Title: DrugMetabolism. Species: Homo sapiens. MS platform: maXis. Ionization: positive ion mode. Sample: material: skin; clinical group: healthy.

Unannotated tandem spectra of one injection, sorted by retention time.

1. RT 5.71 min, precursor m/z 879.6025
W (below 5%)	217.178	875.900	876.228
M (5-20%)	877.612	875.550	876.563	159.136	483.355	875.228
S (above 20% of base peak)	879.602

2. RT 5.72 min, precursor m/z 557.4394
W (below 5%)	171.135	133.084	89.054	221.137	411.355	554.363	554.417	555.860
M (5-20%)	555.421
S (above 20% of base peak)	557.438

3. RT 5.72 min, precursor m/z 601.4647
W (below 5%)	171.137	365.139	582.500	583.516	598.414	217.178	599.894	166.019
S (above 20% of base peak)	601.465	599.447

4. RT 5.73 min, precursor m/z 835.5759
W (below 5%)	832.518	833.079	833.028	147.043	207.150	251.049
M (5-20%)	833.563	831.545	397.333
S (above 20% of base peak)	835.576

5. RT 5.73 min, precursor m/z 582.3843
W (below 5%)	205.191	580.367	571.397	101.091	579.666	579.475	117.086
M (5-20%)	171.136	579.411
S (above 20% of base peak)	582.383

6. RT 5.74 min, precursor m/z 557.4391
W (below 5%)	171.135	133.083	554.362	554.417	555.863	101.093	411.352	536.424
M (5-20%)	555.423
S (above 20% of base peak)	557.439

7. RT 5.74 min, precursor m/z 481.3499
W (below 5%)	479.396	479.347	165.087	181.122	478.349	164.098	144.071	128.002	400.268
S (above 20% of base peak)	481.351

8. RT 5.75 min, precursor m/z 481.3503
W (below 5%)	479.344	479.217
S (above 20% of base peak)	481.350

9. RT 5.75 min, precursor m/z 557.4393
W (below 5%)	171.135	554.377	117.086	337.091	423.360	537.439	554.427	206.070
S (above 20% of base peak)	557.438	555.425

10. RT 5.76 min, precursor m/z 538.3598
W (below 5%)	117.089	159.144	133.081	175.126	535.448	535.363
M (5-20%)	171.135	103.071	89.052
S (above 20% of base peak)	538.359

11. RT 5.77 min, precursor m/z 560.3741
W (below 5%)	545.442	85.060	81.026	303.141
M (5-20%)	171.133	411.356	117.086
S (above 20% of base peak)	560.373	557.439	558.441

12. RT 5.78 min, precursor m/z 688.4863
S (above 20% of base peak)	685.487	186.122	686.442	175.130	81.027	686.971	117.087	244.166	447.291	686.490

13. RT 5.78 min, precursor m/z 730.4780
M (5-20%)	159.137	133.083	728.494	217.177	101.090	175.130	727.518	727.462	221.140
S (above 20% of base peak)	730.475

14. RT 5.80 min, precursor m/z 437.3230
W (below 5%)	435.306	287.236	199.151	423.360	233.187	191.175	149.087	273.182	151.096
S (above 20% of base peak)	437.325

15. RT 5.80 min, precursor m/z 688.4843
M (5-20%)	117.087	175.131	233.174	685.482	273.186	186.121	215.142	157.105
S (above 20% of base peak)	686.447	686.955

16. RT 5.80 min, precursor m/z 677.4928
M (5-20%)	108.083	291.216	159.135
S (above 20% of base peak)	365.139	117.087	337.104	175.128	233.174	366.140	677.484

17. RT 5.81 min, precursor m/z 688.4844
M (5-20%)	175.132	117.087	186.120	215.146	159.136	177.111	244.166	685.485
S (above 20% of base peak)	686.450	686.952

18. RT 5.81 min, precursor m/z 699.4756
W (below 5%)	166.086
M (5-20%)	159.137	177.111	117.088	175.132	697.479	101.090	217.180	87.074
S (above 20% of base peak)	699.475

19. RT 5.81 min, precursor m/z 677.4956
M (5-20%)	233.173	366.138	204.153	133.082	291.216	89.054
S (above 20% of base peak)	365.137	337.104	175.131	117.088

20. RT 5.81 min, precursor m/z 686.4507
M (5-20%)	175.130	505.331	244.164	273.190	157.100	215.144	389.250
S (above 20% of base peak)	686.451	117.088	186.123

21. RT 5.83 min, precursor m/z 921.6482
W (below 5%)	159.135	236.169	917.689	918.573	117.086	217.176	171.137
M (5-20%)	920.106	919.601
S (above 20% of base peak)	921.647

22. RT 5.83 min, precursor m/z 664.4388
M (5-20%)	117.087	133.083	662.447	661.494	159.136	101.092	171.136	177.110	99.075
S (above 20% of base peak)	664.437

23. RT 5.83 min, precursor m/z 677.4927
M (5-20%)	233.173	137.104	115.072	675.436
S (above 20% of base peak)	365.136	337.104	175.132	159.136	117.088	366.136

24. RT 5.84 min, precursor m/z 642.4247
W (below 5%)	157.120	177.113	639.935
M (5-20%)	117.087	639.409	115.069	325.200	133.081	108.082
S (above 20% of base peak)	642.425

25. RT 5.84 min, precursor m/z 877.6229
W (below 5%)	875.587	876.071	874.688	875.055	115.071	101.093	207.148	217.176	309.275
S (above 20% of base peak)	877.621

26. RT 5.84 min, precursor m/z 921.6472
W (below 5%)	159.136	835.023	175.132	919.678	834.495	133.091	217.177
M (5-20%)	920.108	919.608
S (above 20% of base peak)	921.646

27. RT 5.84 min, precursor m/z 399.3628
M (5-20%)	165.122
S (above 20% of base peak)	399.361	161.133	381.355	299.165	382.354	199.073	386.998	149.131	241.197

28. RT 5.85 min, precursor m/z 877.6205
W (below 5%)	439.355	159.138	171.138	133.086	790.489	217.177	384.328
M (5-20%)	875.581	876.078
S (above 20% of base peak)	877.622

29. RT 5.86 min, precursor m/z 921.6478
W (below 5%)	917.677	309.282	918.596	485.253	310.275	865.546	117.086
M (5-20%)	920.108	919.605
S (above 20% of base peak)	921.647

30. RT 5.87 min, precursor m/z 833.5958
W (below 5%)	746.468	830.536	117.084	159.137	831.543	832.069	829.566	438.285	790.249
S (above 20% of base peak)	833.596

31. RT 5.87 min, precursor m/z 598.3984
W (below 5%)	596.721	595.394	117.090	133.085	595.449	515.392	423.361	103.076
M (5-20%)	596.425
S (above 20% of base peak)	598.398

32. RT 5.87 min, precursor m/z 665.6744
M (5-20%)	217.182	133.087	663.617	663.813
S (above 20% of base peak)	665.671	117.088	663.465	175.132	159.136	233.172

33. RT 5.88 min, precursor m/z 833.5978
W (below 5%)	159.134	832.050	831.613	175.132	217.179	133.085	117.087	830.598
M (5-20%)	831.556
S (above 20% of base peak)	833.597

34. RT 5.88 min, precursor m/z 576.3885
W (below 5%)	366.136	89.062
M (5-20%)	337.105	574.390	573.417	171.134	133.080	574.436	573.302
S (above 20% of base peak)	576.387

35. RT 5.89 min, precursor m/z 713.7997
M (5-20%)	711.537	175.129	186.122	178.124	215.143
S (above 20% of base peak)	713.798	710.430	711.406	159.133	117.088

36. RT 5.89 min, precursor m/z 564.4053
S (above 20% of base peak)	207.151	101.093	217.178	159.136	337.102	562.495	282.278	562.851	562.030	562.698

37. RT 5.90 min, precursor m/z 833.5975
W (below 5%)	117.087	217.179	159.134	236.171	175.131	101.095	160.140
M (5-20%)	831.552	832.053
S (above 20% of base peak)	833.596

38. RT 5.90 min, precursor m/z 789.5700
W (below 5%)	787.521	177.107	117.089	217.180	788.029	445.236	786.554	477.368	785.631
S (above 20% of base peak)	789.571

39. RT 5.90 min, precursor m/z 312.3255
W (below 5%)	171.976	179.132	259.152	149.122	177.977	209.118	292.173	293.240
M (5-20%)	149.055
S (above 20% of base peak)	312.327

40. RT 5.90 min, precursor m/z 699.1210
M (5-20%)	81.026	159.135	337.105	117.087	697.462	697.530	696.535	217.178	133.085
S (above 20% of base peak)	699.120

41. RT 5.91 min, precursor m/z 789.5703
W (below 5%)	477.359	787.546	159.134	788.019	785.613	787.607	787.513	746.236	265.162
S (above 20% of base peak)	789.569

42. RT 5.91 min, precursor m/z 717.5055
S (above 20% of base peak)	117.087	186.122	215.144	715.536	621.418	713.789	159.133	447.295	244.164	505.335

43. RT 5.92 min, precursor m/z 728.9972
M (5-20%)	727.489	725.475	117.087	338.104	159.136	101.093	724.959	87.039
S (above 20% of base peak)	728.998	337.105

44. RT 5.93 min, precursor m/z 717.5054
S (above 20% of base peak)	186.123	117.087	175.131	215.141	244.165	273.186	447.292	715.531	101.093	679.460

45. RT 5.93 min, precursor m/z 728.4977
M (5-20%)	724.709	725.464	724.960	724.462	159.135	117.086	217.178	207.143	337.105
S (above 20% of base peak)	728.498

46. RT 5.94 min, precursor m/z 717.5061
S (above 20% of base peak)	186.123	117.087	244.163	713.700	175.130	159.135	215.144	389.252	563.373	447.299

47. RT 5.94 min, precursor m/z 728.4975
M (5-20%)	724.710	724.969	725.464	117.088	217.178	724.454	221.138	159.136	725.199
S (above 20% of base peak)	728.495

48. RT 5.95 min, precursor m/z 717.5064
S (above 20% of base peak)	186.124	117.087	713.701	175.132	331.225	273.186	505.340	244.167	447.297	159.135

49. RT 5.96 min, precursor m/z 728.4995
W (below 5%)	726.530	207.151	133.083	726.963
M (5-20%)	724.704	724.963	159.135	724.461	117.087
S (above 20% of base peak)	728.495

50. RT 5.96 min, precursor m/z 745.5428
W (below 5%)	175.130	743.502	101.091	743.550	217.178	117.088	742.547
M (5-20%)	159.134	743.996
S (above 20% of base peak)	745.541

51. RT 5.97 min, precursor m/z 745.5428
W (below 5%)	133.083	175.133	743.208	233.171	207.146
M (5-20%)	743.500	743.999	159.137	702.446
S (above 20% of base peak)	745.543

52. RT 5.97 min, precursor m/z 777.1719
M (5-20%)	217.180	101.092	337.102	175.130	81.028	159.137
S (above 20% of base peak)	777.166	775.553	309.279	775.513

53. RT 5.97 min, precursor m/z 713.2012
M (5-20%)	710.235	710.038	175.132	217.181	186.121	563.375	389.247
S (above 20% of base peak)	713.199	159.135	117.086

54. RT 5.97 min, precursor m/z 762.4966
M (5-20%)	117.088	309.282	101.093	236.165	159.134
S (above 20% of base peak)	762.489	759.522	760.846	217.178	760.525

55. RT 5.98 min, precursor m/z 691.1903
M (5-20%)	101.091	311.297	689.456	688.505	177.112	89.058	81.029
S (above 20% of base peak)	691.188	117.088	159.138

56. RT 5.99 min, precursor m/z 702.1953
M (5-20%)	236.164	175.131	233.179	81.024	232.126
S (above 20% of base peak)	702.196	117.087	159.135	101.092	217.174

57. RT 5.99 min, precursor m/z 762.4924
M (5-20%)	759.523	159.136	217.177	309.279	175.132	760.497	233.175	89.055	81.025
S (above 20% of base peak)	762.490

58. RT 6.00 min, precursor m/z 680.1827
M (5-20%)	159.136	678.459	338.105	175.129
S (above 20% of base peak)	365.136	680.181	337.102	171.135	677.463	366.137

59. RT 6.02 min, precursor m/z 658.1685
M (5-20%)	101.090	81.025	133.081	175.132	89.055	655.468
S (above 20% of base peak)	658.165	217.180	117.089	159.135

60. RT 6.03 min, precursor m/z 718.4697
M (5-20%)	175.133	159.136	716.471	207.143	233.173	217.180	309.283	101.093
S (above 20% of base peak)	718.464	117.088

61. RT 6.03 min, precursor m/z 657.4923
W (below 5%)	655.462	207.145	103.071	438.283	81.026	133.085	175.136
M (5-20%)	159.136	117.088
S (above 20% of base peak)	657.492

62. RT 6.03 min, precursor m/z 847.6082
W (below 5%)	804.516	117.087	805.016	843.642	217.172
M (5-20%)	159.137	265.189	236.173	101.091
S (above 20% of base peak)	847.611

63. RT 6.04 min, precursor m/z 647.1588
M (5-20%)	644.476	233.172	643.476	101.092
S (above 20% of base peak)	645.489	337.105	647.162	117.086	175.130	159.135

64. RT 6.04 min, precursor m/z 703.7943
M (5-20%)	365.134	699.973	700.488	159.136	700.981	701.442	117.086	101.091
S (above 20% of base peak)	701.516	703.793

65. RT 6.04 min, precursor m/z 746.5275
S (above 20% of base peak)	244.166	117.088	186.123	233.174	133.084	744.848	217.178	175.135	273.189	89.055

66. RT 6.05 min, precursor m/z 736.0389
S (above 20% of base peak)	733.138	732.806	175.129	733.473	117.087	166.125	233.173	101.093	108.083	159.136

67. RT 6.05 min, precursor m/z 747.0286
S (above 20% of base peak)	117.088	186.123	244.166	745.174	273.186	215.145	159.135	233.173	101.092	175.132

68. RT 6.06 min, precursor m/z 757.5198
W (below 5%)	81.024	133.081
M (5-20%)	117.087	159.135	309.277	175.133	101.093	89.057	178.126
S (above 20% of base peak)	757.518

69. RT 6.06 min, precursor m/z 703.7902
M (5-20%)	699.973	217.179	702.141	540.468	175.130	117.086	371.106
S (above 20% of base peak)	701.516	703.795	365.134

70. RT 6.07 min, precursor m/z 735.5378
S (above 20% of base peak)	117.087	175.130	108.082	233.175	204.153	291.218	101.091	137.104	217.180	262.198

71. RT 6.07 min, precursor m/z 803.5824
W (below 5%)	491.372	133.082
M (5-20%)	159.135	217.178	175.129	101.093	236.169	760.977	760.735
S (above 20% of base peak)	803.586

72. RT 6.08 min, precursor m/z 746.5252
S (above 20% of base peak)	117.087	175.132	159.136	233.174	744.843	186.122	244.166	563.376	302.209	81.025

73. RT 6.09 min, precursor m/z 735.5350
S (above 20% of base peak)	117.087	233.174	175.131	108.082	137.104	115.071	159.135	204.152	166.127	291.211

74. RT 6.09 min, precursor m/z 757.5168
W (below 5%)	233.177	117.088	217.176	755.591	754.527	337.104	755.497
M (5-20%)	159.135	175.132
S (above 20% of base peak)	757.517

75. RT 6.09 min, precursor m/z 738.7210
S (above 20% of base peak)	738.714	117.086	233.175	175.130	137.102	101.092	108.082	159.138	157.122	166.127

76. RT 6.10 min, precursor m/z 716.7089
M (5-20%)	697.543	534.488	233.169	696.540	133.083
S (above 20% of base peak)	716.702	159.136	101.092	117.087	81.024

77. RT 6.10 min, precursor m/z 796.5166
M (5-20%)	101.091	117.088	99.076	217.178	794.867	175.128
S (above 20% of base peak)	796.514	794.536	159.135	793.562

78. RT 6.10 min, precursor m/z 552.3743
W (below 5%)	298.344	171.130	277.213	281.266
M (5-20%)	473.376	534.482
S (above 20% of base peak)	550.627	471.367	552.374	472.370

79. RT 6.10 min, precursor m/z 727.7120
M (5-20%)	186.122	133.083	166.090	101.091	207.149
S (above 20% of base peak)	727.706	217.178	117.087	159.136	175.131

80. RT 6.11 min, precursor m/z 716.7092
M (5-20%)	714.475
S (above 20% of base peak)	716.703	534.488	217.180	159.135	696.536	117.087	262.250	133.083	672.516

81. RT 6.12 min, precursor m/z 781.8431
M (5-20%)	780.180	217.180	159.133	207.145	117.085	87.074	89.057	175.132
S (above 20% of base peak)	781.839	171.137

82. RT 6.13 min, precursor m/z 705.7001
M (5-20%)	217.179	175.130	89.056
S (above 20% of base peak)	705.694	365.136	159.136	117.087	101.092	702.525	133.083

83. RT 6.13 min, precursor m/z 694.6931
M (5-20%)	207.145	691.461	691.966	101.091	133.083
S (above 20% of base peak)	694.688	117.086	217.180	691.499	159.137

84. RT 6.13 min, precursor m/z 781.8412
M (5-20%)	779.554	780.185	117.086	171.137	236.165	779.031	778.508	99.076
S (above 20% of base peak)	781.837	159.134

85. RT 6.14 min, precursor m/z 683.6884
M (5-20%)	217.180
S (above 20% of base peak)	683.685	117.087	159.136	366.138	101.091	175.128	337.106	133.084	365.137

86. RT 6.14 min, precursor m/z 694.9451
M (5-20%)	217.178	691.468	117.087	178.127	693.200	133.082	692.500
S (above 20% of base peak)	694.946	159.136	175.133

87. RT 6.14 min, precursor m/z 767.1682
M (5-20%)	765.183	765.510	101.091	765.556	175.128	117.086	763.566	166.126
S (above 20% of base peak)	767.166	159.137

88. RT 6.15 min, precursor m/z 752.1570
M (5-20%)	117.087	217.180	133.085	749.518	177.109	337.104	207.147
S (above 20% of base peak)	752.152	750.507	159.135

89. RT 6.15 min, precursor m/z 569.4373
W (below 5%)	89.054	101.091	283.177	493.407	177.113	133.080	317.227	117.086	171.134
S (above 20% of base peak)	569.439

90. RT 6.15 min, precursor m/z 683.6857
M (5-20%)	337.102	101.093	217.176	175.130	178.125
S (above 20% of base peak)	683.686	159.136	117.087	366.138	365.136

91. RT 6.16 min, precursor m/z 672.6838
M (5-20%)	115.075	133.082
S (above 20% of base peak)	672.675	117.088	217.179	175.131	233.172	101.091	159.133	669.947

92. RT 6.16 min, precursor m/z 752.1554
M (5-20%)	217.177	337.105	101.093	207.144	99.076
S (above 20% of base peak)	750.509	752.155	159.134	117.087	749.542

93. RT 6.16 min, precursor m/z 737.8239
M (5-20%)	175.129	217.180	101.092	735.522	117.088	236.169	207.146	233.175
S (above 20% of base peak)	737.817	159.134

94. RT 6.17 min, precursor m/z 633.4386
M (5-20%)	630.412	630.749	630.071	217.177	631.461	101.091	631.293	159.137	133.084
S (above 20% of base peak)	633.439

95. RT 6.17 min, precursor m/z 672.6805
M (5-20%)	117.086	669.009	669.457	207.144	159.137	669.425	89.055	175.133	101.093
S (above 20% of base peak)	672.679

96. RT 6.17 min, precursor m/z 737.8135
M (5-20%)	117.089	735.512	233.173	101.093	735.836	736.165	204.155	81.026
S (above 20% of base peak)	737.813	159.134

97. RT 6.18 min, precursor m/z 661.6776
M (5-20%)	81.025
S (above 20% of base peak)	661.672	159.136	133.084	117.088	659.811	217.179	101.091	658.503	175.133

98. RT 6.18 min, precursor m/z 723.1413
M (5-20%)	217.180	721.492	117.088	207.145	233.173	236.170	721.637
S (above 20% of base peak)	723.138	159.136	175.130

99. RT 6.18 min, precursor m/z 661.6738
M (5-20%)	658.496	101.090	217.182	219.157
S (above 20% of base peak)	661.672	660.011	117.089	175.130	177.110	159.136

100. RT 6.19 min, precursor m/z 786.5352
M (5-20%)	783.870	365.135	784.210	783.537	784.548	785.015	217.179	159.136	117.089
S (above 20% of base peak)	786.538

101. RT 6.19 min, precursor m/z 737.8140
M (5-20%)	217.181	735.471	117.088	175.132	171.134	207.148	233.167
S (above 20% of base peak)	737.812	159.136	735.518

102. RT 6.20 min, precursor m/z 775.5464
S (above 20% of base peak)	117.087	186.123	273.185	175.131	215.144	159.136	244.167	505.337	101.091	233.177

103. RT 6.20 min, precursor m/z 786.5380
W (below 5%)	133.083	159.135	101.091	366.136	784.870
M (5-20%)	783.549	783.870	784.545	784.208
S (above 20% of base peak)	786.540

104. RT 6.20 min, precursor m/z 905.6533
W (below 5%)	903.911	901.694	159.138	217.178	903.602	903.580	902.694	901.529	823.573
S (above 20% of base peak)	905.654

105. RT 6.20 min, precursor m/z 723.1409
M (5-20%)	101.092	159.136	217.178	720.225	87.074
S (above 20% of base peak)	723.135	721.487	117.087	233.175	175.129

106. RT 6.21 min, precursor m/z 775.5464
S (above 20% of base peak)	117.088	215.144	244.164	186.122	175.131	273.187	159.136	101.092	233.175	185.115

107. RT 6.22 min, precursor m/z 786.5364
W (below 5%)	783.868	175.132	784.568	783.545	785.007	159.135
M (5-20%)	117.088	784.213	217.177
S (above 20% of base peak)	786.542

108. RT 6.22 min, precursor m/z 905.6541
W (below 5%)	901.690	845.553	159.137	903.900	309.280	795.863	842.857	902.729	133.079
S (above 20% of base peak)	905.651

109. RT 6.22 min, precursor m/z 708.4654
M (5-20%)	117.085	366.138	705.504	705.465
S (above 20% of base peak)	705.381	708.459	365.137	706.487	706.387	159.137

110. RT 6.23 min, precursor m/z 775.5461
S (above 20% of base peak)	186.122	244.165	117.088	159.135	175.131	215.144	273.189	302.209	101.091	505.333

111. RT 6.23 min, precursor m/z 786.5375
W (below 5%)	784.560	217.178	175.131	784.063	784.211	365.136	783.870	117.088	785.009
S (above 20% of base peak)	786.539

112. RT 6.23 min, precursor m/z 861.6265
W (below 5%)	159.137	207.147	236.169	89.055	117.086	254.146	858.245
M (5-20%)	859.554	859.885
S (above 20% of base peak)	861.626

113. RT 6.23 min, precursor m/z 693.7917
M (5-20%)	207.143	217.183	101.091	236.164	175.131	178.126
S (above 20% of base peak)	693.784	691.494	117.088	159.133

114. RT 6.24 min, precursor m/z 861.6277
W (below 5%)	859.587	859.545	133.081	217.181	101.094	265.189	166.124
M (5-20%)	859.890	159.138
S (above 20% of base peak)	861.627

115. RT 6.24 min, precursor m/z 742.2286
M (5-20%)	739.563	160.140	81.024
S (above 20% of base peak)	742.218	217.179	175.132	117.087	159.135	89.056	101.092

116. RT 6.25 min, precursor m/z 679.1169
M (5-20%)	101.092	175.130	677.465	159.136	604.437
S (above 20% of base peak)	365.137	679.112	337.105	603.445	366.139

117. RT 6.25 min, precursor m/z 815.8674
M (5-20%)	117.087	207.148	178.124	175.131	133.082	233.176	736.538
S (above 20% of base peak)	815.862	159.135	217.180

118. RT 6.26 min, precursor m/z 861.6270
W (below 5%)	233.173	779.546	859.893	857.680	859.552	801.521	175.133	217.180	309.277
S (above 20% of base peak)	861.626
